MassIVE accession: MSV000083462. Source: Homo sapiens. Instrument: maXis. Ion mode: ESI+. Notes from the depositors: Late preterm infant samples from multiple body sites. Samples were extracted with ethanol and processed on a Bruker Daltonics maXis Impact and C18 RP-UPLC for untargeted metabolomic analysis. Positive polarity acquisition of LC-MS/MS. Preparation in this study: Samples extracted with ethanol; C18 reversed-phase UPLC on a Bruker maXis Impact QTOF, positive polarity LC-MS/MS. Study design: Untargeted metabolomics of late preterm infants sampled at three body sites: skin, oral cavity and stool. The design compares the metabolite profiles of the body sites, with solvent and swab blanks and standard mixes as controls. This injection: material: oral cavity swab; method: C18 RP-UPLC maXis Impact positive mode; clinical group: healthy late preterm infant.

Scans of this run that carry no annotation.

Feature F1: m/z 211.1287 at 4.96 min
{"m_z": [77.035, 95.048, 105.031, 106.034, 149.057, 150.060], "y": [3, 11, 100, 7, 47, 3]}

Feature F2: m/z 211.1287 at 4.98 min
{"m_z": [77.038, 79.053, 81.031, 81.066, 83.048, 91.051, 95.046, 105.032, 105.068, 106.036, 129.071, 131.083, 149.057, 150.060], "y": [6, 5, 6, 6, 3, 6, 12, 100, 6, 4, 3, 5, 42, 4]}

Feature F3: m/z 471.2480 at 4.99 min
{"m_z": [81.067, 83.084, 125.092, 141.088, 181.124, 191.103, 227.122, 233.072, 247.081, 261.105, 262.110, 285.096, 387.204, 469.267], "y": [8, 9, 13, 8, 9, 10, 10, 31, 11, 100, 28, 10, 9, 15]}

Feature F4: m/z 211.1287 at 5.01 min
{"m_z": [77.037, 79.053, 83.047, 93.068, 95.047, 95.084, 105.031, 105.067, 106.035, 107.083, 149.056], "y": [5, 3, 5, 5, 14, 3, 100, 6, 5, 3, 44]}

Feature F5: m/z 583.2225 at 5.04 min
{"m_z": [143.082, 201.123, 267.152, 343.143, 387.197, 403.164, 404.168, 463.183, 464.186, 523.202, 524.205, 580.337, 581.354, 583.223], "y": [25, 35, 7, 13, 9, 21, 7, 42, 13, 75, 23, 8, 12, 100]}

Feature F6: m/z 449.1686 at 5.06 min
{"m_z": [121.100, 125.094, 139.109, 171.097, 203.124, 227.123, 241.137, 245.133, 259.149, 333.088, 334.087, 447.227, 447.262, 449.168], "y": [3, 5, 6, 4, 5, 4, 6, 7, 6, 27, 5, 7, 3, 100]}

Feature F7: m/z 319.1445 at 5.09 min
{"m_z": [95.084, 105.030, 121.099, 123.115, 147.116, 149.056, 150.062, 151.065, 159.113, 184.028, 197.109, 198.114, 215.017, 319.144], "y": [7, 18, 6, 6, 7, 10, 7, 8, 6, 6, 19, 6, 8, 100]}

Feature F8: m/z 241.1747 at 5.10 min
{"m_z": [95.046, 95.084, 105.031, 106.035, 163.072], "y": [9, 5, 100, 11, 18]}

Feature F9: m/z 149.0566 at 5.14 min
{"m_z": [77.037, 95.046, 96.051, 105.032, 106.034, 149.056], "y": [22, 44, 4, 100, 9, 18]}

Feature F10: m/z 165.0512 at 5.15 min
{"m_z": [77.037, 84.959, 95.049, 105.034, 106.037, 111.040, 121.026, 122.029, 165.050], "y": [16, 10, 8, 24, 5, 10, 100, 7, 14]}

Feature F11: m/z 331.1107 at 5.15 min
{"m_z": [105.031, 113.057, 121.026, 122.030, 149.057, 150.061, 165.051, 166.054], "y": [27, 3, 72, 5, 100, 11, 75, 6]}

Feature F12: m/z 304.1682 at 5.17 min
{"m_z": [69.033, 81.067, 105.030, 107.080, 113.057, 114.060, 121.099, 133.069, 197.010, 215.020, 217.069, 229.065], "y": [5, 5, 5, 8, 100, 10, 5, 6, 9, 12, 5, 7]}

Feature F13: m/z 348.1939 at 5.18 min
{"m_z": [81.068, 109.099, 111.080, 113.057, 114.061, 121.026, 131.086, 133.098, 149.058, 155.101, 157.079, 165.050, 247.078, 346.126], "y": [6, 10, 5, 100, 8, 15, 3, 4, 13, 4, 4, 17, 5, 4]}

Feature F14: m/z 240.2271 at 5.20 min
{"m_z": [77.036, 81.068, 95.046, 95.084, 105.031, 106.035, 163.072, 183.170, 240.227], "y": [4, 3, 10, 5, 100, 9, 24, 6, 34]}

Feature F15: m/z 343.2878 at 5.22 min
{"m_z": [105.031, 163.072, 183.171, 240.227, 241.232], "y": [24, 24, 6, 100, 15]}

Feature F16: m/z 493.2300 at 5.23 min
{"m_z": [125.091, 149.055, 189.106, 233.074, 245.133, 249.104, 250.106, 283.143, 291.115, 305.131, 306.131, 491.248, 491.284, 493.228], "y": [5, 5, 5, 4, 6, 41, 6, 4, 5, 21, 5, 19, 12, 100]}

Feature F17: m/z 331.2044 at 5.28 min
{"m_z": [81.068, 83.083, 95.084, 97.099, 105.031, 107.083, 121.025, 125.093, 149.057, 150.060, 153.087, 165.051, 171.097, 189.108], "y": [5, 6, 4, 13, 21, 9, 6, 27, 100, 11, 6, 9, 5, 9]}

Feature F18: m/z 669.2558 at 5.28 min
{"m_z": [169.097, 227.138, 337.097, 337.190, 353.093, 353.185, 369.158, 429.179, 489.199, 549.219, 550.224, 609.238, 610.240, 669.257], "y": [8, 18, 8, 6, 6, 21, 6, 6, 13, 31, 8, 50, 22, 100]}

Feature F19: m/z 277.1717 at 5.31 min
{"m_z": [70.062, 79.052, 88.074, 93.066, 95.084, 105.066, 107.084, 219.048, 231.245, 235.163, 257.263, 274.270, 275.272, 277.171], "y": [5, 6, 5, 6, 6, 6, 6, 5, 5, 6, 23, 9, 100, 79]}

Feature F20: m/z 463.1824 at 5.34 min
{"m_z": [105.030, 121.101, 149.055, 151.069, 153.088, 233.072, 271.105, 347.101, 348.102, 349.167, 383.088, 461.197, 461.241, 463.183], "y": [2, 1, 2, 1, 1, 3, 1, 21, 2, 1, 1, 2, 3, 100]}

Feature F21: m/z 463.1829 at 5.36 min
{"m_z": [107.082, 121.100, 125.094, 149.057, 227.125, 233.074, 243.078, 247.085, 259.149, 347.100, 348.106, 461.234, 461.275, 463.183], "y": [2, 2, 2, 2, 2, 5, 3, 2, 2, 21, 5, 4, 4, 100]}

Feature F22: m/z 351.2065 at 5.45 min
{"m_z": [99.042, 105.031, 105.068, 107.079, 121.061, 125.095, 133.098, 145.061, 149.058, 259.200, 263.080, 335.175, 349.190, 351.208], "y": [8, 7, 6, 6, 5, 6, 5, 6, 7, 5, 7, 9, 21, 100]}

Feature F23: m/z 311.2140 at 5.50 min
{"m_z": [91.052, 93.067, 95.082, 105.031, 105.066, 107.082, 109.096, 119.048, 133.099, 135.113, 147.041, 149.056, 149.094, 165.124], "y": [8, 11, 8, 44, 8, 7, 8, 11, 9, 8, 8, 100, 10, 8]}

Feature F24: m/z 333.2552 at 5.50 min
{"m_z": [81.067, 83.084, 95.083, 97.099, 105.032, 107.082, 109.098, 121.099, 135.113, 149.056, 149.126, 150.059, 261.214, 279.223], "y": [6, 4, 12, 4, 28, 6, 10, 4, 7, 100, 4, 11, 3, 3]}

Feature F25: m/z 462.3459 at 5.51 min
{"m_z": [105.031, 125.094, 133.099, 233.071, 247.078, 261.102, 322.230, 353.176, 362.261, 371.199, 459.268, 459.319, 460.321, 462.345], "y": [10, 9, 6, 8, 15, 7, 7, 6, 22, 6, 10, 100, 30, 21]}

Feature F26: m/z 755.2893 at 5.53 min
{"m_z": [195.111, 253.152, 254.155, 313.172, 409.246, 455.194, 515.210, 575.233, 635.249, 636.252, 695.271, 696.273, 697.281, 755.291], "y": [4, 13, 5, 7, 4, 4, 4, 11, 19, 6, 40, 15, 4, 100]}

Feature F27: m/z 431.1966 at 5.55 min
{"m_z": [83.047, 105.033, 105.069, 107.081, 111.041, 133.062, 134.063, 147.113, 151.071, 152.075, 263.075, 353.189, 429.212, 429.274], "y": [6, 5, 4, 8, 5, 100, 13, 4, 6, 4, 5, 5, 4, 16]}

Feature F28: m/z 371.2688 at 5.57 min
{"m_z": [95.082, 105.030, 109.098, 121.096, 147.041, 149.055, 149.090, 151.109, 163.116, 167.096, 261.041, 263.073, 305.209, 371.267], "y": [11, 9, 23, 7, 13, 12, 7, 11, 7, 7, 10, 10, 7, 100]}

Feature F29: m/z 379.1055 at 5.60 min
{"m_z": [105.029, 107.082, 125.092, 133.097, 135.111, 149.055, 153.087, 174.068, 179.108, 193.118, 215.015, 377.220, 379.105], "y": [3, 5, 3, 4, 3, 9, 4, 3, 6, 4, 6, 9, 100]}

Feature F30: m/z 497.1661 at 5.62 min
{"m_z": [125.092, 133.083, 141.088, 157.082, 163.109, 177.108, 233.072, 261.104, 283.160, 305.099, 353.197, 381.085, 495.278, 497.164], "y": [3, 2, 2, 2, 2, 2, 10, 15, 2, 3, 2, 8, 4, 100]}

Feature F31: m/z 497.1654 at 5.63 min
{"m_z": [123.075, 133.085, 177.106, 233.074, 234.077, 261.103, 262.106, 263.074, 283.170, 381.084, 382.091, 495.253, 495.288, 497.165], "y": [1, 1, 1, 11, 2, 12, 2, 2, 2, 8, 2, 2, 3, 100]}

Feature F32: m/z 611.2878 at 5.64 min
{"m_z": [153.086, 189.105, 197.074, 211.088, 227.124, 267.152, 337.098, 401.210, 423.187, 424.191, 437.202, 438.211, 609.311, 611.287], "y": [2, 2, 3, 7, 3, 2, 2, 1, 18, 4, 11, 2, 4, 100]}

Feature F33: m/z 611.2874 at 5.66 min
{"m_z": [149.053, 159.113, 197.077, 211.089, 227.123, 245.134, 267.152, 337.092, 385.168, 423.188, 424.188, 437.204, 609.306, 611.286], "y": [4, 3, 5, 6, 5, 4, 6, 6, 4, 18, 6, 13, 11, 100]}

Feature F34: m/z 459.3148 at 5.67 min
{"m_z": [93.067, 97.097, 109.100, 125.094, 139.072, 149.058, 163.072, 165.123, 197.008, 233.075, 267.045, 457.234, 457.296, 459.318], "y": [3, 7, 4, 3, 4, 5, 3, 4, 5, 4, 3, 5, 15, 100]}

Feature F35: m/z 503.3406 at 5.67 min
{"m_z": [105.031, 125.091, 149.092, 153.086, 191.101, 233.075, 261.104, 263.070, 317.158, 501.200, 501.238, 501.270, 501.327, 503.340], "y": [3, 3, 3, 3, 3, 3, 9, 4, 4, 3, 8, 10, 14, 100]}

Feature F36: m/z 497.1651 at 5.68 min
{"m_z": [149.057, 233.072, 234.076, 261.102, 305.093, 381.085, 382.088, 383.091, 497.165], "y": [1, 35, 5, 3, 1, 35, 8, 1, 100]}

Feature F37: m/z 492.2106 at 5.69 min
{"m_z": [105.031, 149.021, 149.056, 150.059, 163.072, 193.081, 233.073, 381.085], "y": [11, 6, 100, 9, 3, 6, 19, 21]}

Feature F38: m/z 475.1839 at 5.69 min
{"m_z": [105.030, 135.113, 149.020, 149.056, 150.058, 163.070, 193.078, 257.093, 261.102, 262.103, 355.157, 429.322, 473.231, 473.291], "y": [25, 4, 6, 100, 10, 15, 6, 7, 3, 4, 4, 11, 9, 7]}

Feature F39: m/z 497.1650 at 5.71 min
{"m_z": [89.058, 129.049, 149.057, 164.075, 233.072, 234.076, 261.103, 277.062, 278.066, 375.133, 381.084, 382.089, 495.279, 497.166], "y": [2, 9, 1, 1, 20, 2, 5, 21, 4, 4, 14, 5, 2, 100]}

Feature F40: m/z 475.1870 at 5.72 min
{"m_z": [105.031, 149.020, 149.056, 163.071, 164.074, 233.071, 257.096, 262.104, 355.160, 361.110, 415.173, 472.284, 473.237, 473.291], "y": [40, 28, 41, 100, 16, 14, 14, 10, 18, 11, 25, 12, 18, 21]}

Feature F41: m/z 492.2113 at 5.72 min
{"m_z": [105.030, 135.078, 149.019, 149.057, 163.072, 164.075, 249.102, 251.122, 277.060, 319.171, 375.133, 489.233, 489.275, 490.276], "y": [28, 8, 31, 31, 100, 24, 10, 9, 34, 10, 12, 13, 23, 10]}

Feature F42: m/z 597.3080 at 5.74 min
{"m_z": [125.092, 189.105, 211.088, 227.124, 369.183, 371.203, 373.144, 387.225, 409.210, 410.212, 437.206, 594.308, 595.328, 597.309], "y": [4, 4, 4, 6, 4, 5, 4, 4, 22, 4, 10, 3, 29, 100]}

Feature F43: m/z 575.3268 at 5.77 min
{"m_z": [125.092, 171.097, 189.108, 227.123, 245.132, 261.104, 262.106, 335.211, 337.097, 338.100, 365.128, 366.131, 397.300, 573.285], "y": [14, 10, 17, 34, 19, 72, 11, 18, 100, 21, 36, 8, 13, 9]}

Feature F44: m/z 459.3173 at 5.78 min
{"m_z": [105.031, 119.083, 149.056, 159.116, 163.110, 171.113, 201.144, 247.078, 249.176, 263.070, 367.175, 457.205, 457.297, 459.316], "y": [6, 11, 9, 5, 6, 5, 5, 5, 7, 11, 5, 6, 32, 100]}

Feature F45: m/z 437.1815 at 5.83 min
{"m_z": [105.031, 107.081, 121.101, 245.065, 261.042, 351.173, 353.202, 365.154, 369.189, 370.190, 371.198, 434.306, 435.258, 437.184], "y": [5, 3, 3, 6, 5, 4, 3, 4, 7, 3, 5, 3, 27, 100]}

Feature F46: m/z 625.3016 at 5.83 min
{"m_z": [211.088, 437.202, 438.205, 477.975, 539.990, 558.000, 622.012, 623.014, 625.302], "y": [5, 15, 3, 4, 11, 4, 100, 24, 48]}

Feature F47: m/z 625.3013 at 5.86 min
{"m_z": [477.977, 539.990, 558.001, 622.011, 623.014, 625.302], "y": [5, 12, 4, 100, 26, 6]}

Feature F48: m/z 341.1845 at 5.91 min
{"m_z": [95.083, 105.030, 107.082, 109.061, 109.097, 141.087, 149.092, 163.071, 164.075, 209.023, 215.017, 229.069, 285.124, 341.185], "y": [12, 87, 6, 6, 9, 9, 6, 100, 8, 5, 6, 6, 13, 68]}

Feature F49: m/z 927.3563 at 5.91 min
{"m_z": [305.183, 365.202, 425.221, 426.219, 613.271, 627.264, 687.284, 747.304, 807.320, 808.320, 867.339, 868.344, 869.343, 927.356], "y": [2, 3, 2, 2, 4, 2, 2, 3, 8, 5, 22, 11, 4, 100]}

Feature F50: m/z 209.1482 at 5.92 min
{"m_z": [77.036, 95.047, 105.031, 105.067, 106.031, 107.081, 121.100, 133.098, 139.107, 149.055, 179.103, 193.114, 194.126, 209.148], "y": [5, 8, 100, 7, 5, 9, 6, 9, 4, 42, 13, 6, 19, 60]}

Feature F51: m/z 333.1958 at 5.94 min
{"m_z": [105.030, 106.033, 149.055, 150.059, 155.103, 215.018, 247.079, 331.181, 333.194], "y": [26, 3, 100, 12, 4, 3, 5, 6, 11]}

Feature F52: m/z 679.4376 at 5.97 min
{"m_z": [245.039, 335.211, 336.213, 337.095, 338.105, 365.126, 365.185, 365.221, 366.128, 367.150, 367.199, 368.203, 677.410, 679.441], "y": [6, 20, 5, 27, 7, 64, 12, 12, 15, 8, 51, 7, 7, 100]}

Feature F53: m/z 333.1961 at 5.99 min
{"m_z": [105.031, 149.056, 150.059, 178.997, 197.008, 215.018], "y": [28, 100, 11, 3, 6, 9]}

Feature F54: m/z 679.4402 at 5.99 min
{"m_z": [149.055, 283.019, 337.095, 338.100, 349.138, 365.126, 365.183, 365.220, 366.131, 367.145, 367.199, 385.153, 635.178, 679.440], "y": [21, 16, 77, 16, 9, 100, 17, 13, 19, 11, 6, 6, 8, 40]}

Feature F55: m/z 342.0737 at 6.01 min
{"m_z": [95.047, 105.031, 106.033, 149.056, 150.060, 150.980, 168.990, 176.997, 195.005, 212.979, 230.988, 238.994, 265.007, 283.019], "y": [6, 100, 7, 69, 6, 23, 9, 4, 11, 18, 7, 23, 5, 26]}

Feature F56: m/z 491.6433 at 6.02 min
{"m_z": [105.031, 149.056, 150.059, 178.998, 197.007, 215.017, 267.047, 285.058, 334.088, 335.091, 371.071, 389.080, 475.094, 476.098], "y": [41, 61, 6, 4, 7, 10, 6, 9, 100, 13, 13, 9, 30, 8]}

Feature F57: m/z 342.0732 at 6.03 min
{"m_z": [95.046, 105.031, 106.034, 149.056, 150.060, 150.980, 168.990, 194.969, 195.006, 212.979, 230.988, 238.994, 265.008, 283.018], "y": [7, 100, 8, 73, 7, 19, 11, 5, 13, 18, 6, 22, 6, 24]}

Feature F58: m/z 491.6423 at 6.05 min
{"m_z": [105.030, 149.056, 150.059, 178.997, 197.008, 215.017, 267.047, 285.057, 334.088, 335.090, 371.070, 389.080, 475.093, 476.096], "y": [43, 69, 7, 4, 7, 12, 7, 11, 100, 11, 13, 9, 32, 9]}

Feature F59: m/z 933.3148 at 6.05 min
{"m_z": [469.034, 619.207, 620.211, 621.210, 637.217, 638.220], "y": [9, 100, 35, 11, 11, 4]}

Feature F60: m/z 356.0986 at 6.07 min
{"m_z": [105.030, 149.055, 150.060, 178.997, 197.007, 215.016, 285.056, 311.071], "y": [45, 100, 5, 4, 6, 10, 3, 5]}
